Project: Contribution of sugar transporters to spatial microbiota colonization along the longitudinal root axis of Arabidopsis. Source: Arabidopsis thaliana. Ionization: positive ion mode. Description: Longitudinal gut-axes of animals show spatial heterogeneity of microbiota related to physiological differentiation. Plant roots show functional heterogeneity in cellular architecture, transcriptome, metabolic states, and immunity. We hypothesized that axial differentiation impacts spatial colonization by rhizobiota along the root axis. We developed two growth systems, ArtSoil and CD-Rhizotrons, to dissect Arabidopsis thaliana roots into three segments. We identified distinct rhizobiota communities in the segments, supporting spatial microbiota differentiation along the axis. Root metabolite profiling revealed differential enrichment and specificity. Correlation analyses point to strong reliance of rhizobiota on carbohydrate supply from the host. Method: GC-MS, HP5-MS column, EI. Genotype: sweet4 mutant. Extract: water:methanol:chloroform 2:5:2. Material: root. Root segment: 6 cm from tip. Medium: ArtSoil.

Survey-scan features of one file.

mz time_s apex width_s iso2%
466.2 965 6.5e3 6 28
336.1 965 2.7e3 4 -
263.1 965 9.9e3 5 -
334.1 965 8.9e3 5 -
277.1 965 1.8e4 5 -
351.1 965 1.6e4 4 22
248.0 965 1.3e4 5 -
104.0 965 1.1e4 6 -
287.1 965 7.2e3 5 -
335.1 965 4.8e3 5 -
292.1 965 4.7e3 6 -
346.1 965 4.5e3 5 -
304.1 965 2.4e3 8 -
273.1 965 1.5e4 6 19
233.0 965 1.2e4 5 -
345.1 965 1.0e4 4 -
250.1 965 7.5e3 5 -
175.0 965 5.5e3 8 -
265.1 965 3.3e3 5 -
151.0 965 2.7e3 9 -
306.1 965 1.7e4 5 -
91.0 965 9.0e3 8 -
105.0 965 7.1e3 8 -
377.1 965 3.6e3 4 -
106.0 965 3.6e3 10 -
317.1 966 5.6e3 4 -
289.1 966 2.8e3 6 -
249.1 966 2.3e4 5 -
321.1 966 2.2e4 5 -
291.1 966 1.3e4 6 -
145.0 966 9.4e3 5 -
247.1 966 8.1e3 4 -
201.0 966 4.2e3 5 -
87.0 966 4.0e3 12 -
435.2 966 3.1e3 5 -
229.1 966 2.3e4 4 -
143.0 966 1.8e4 4 -
163.0 966 1.6e4 3 -
190.0 966 9.9e3 5 -
230.1 966 9.8e3 9 -
